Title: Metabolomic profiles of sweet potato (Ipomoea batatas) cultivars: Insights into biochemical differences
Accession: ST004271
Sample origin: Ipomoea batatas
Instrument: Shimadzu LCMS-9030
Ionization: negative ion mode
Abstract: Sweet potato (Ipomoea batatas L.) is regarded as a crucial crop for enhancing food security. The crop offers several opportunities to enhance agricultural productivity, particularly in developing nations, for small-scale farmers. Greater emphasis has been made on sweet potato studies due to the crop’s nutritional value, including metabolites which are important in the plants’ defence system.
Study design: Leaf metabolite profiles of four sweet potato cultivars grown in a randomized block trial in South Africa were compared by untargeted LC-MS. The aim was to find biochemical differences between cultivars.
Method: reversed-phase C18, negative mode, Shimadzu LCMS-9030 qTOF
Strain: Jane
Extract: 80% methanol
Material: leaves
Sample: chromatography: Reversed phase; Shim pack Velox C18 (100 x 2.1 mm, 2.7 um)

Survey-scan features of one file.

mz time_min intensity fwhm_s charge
683.236 4.07 1.1e3 7 -
430.155 4.07 2.4e3 4 -
547.142 4.07 2.3e3 22 -
445.114 4.07 1.7e3 5 -
916.204 4.07 1.2e3 9 -
929.217 4.07 1.2e3 9 -
413.113 4.08 4.3e3 4 1
551.182 4.08 2.4e3 5 -
611.235 4.08 2.2e3 7 -
625.239 4.08 1.7e3 9 -
441.178 4.08 1.5e3 4 -
418.217 4.08 1.3e3 6 -
405.177 4.08 1.1e3 3 -
784.222 4.08 3.8e3 5 1
419.229 4.08 2.4e3 5 -
495.191 4.08 2.2e3 13 -
945.251 4.08 1.6e3 5 -
636.239 4.08 1.6e3 6 -
549.104 4.08 1.5e3 3 -
563.128 4.08 1.3e3 8 -
546.192 4.08 1.3e3 2 -
638.255 4.08 1.1e3 8 -
857.194 4.09 1.3e3 8 -
814.231 4.09 1.3e3 5 -
601.163 4.09 1.2e3 4 -
915.387 4.09 3.2e3 4 -
639.177 4.09 2.8e3 4 1
541.099 4.09 2.3e3 5 -
592.267 4.09 2.3e3 5 -
859.305 4.09 1.4e3 10 -
779.318 4.09 1.4e3 5 -
881.164 4.09 1.3e3 2 -
731.131 4.09 1.1e3 13 -
623.142 4.09 4.3e3 5 1
913.372 4.09 2.8e3 4 1
451.088 4.09 2.4e3 5 -
675.195 4.09 1.4e3 5 -
740.185 4.09 1.3e3 5 -
759.158 4.09 1.2e3 5 -
825.274 4.10 2.2e3 3 -
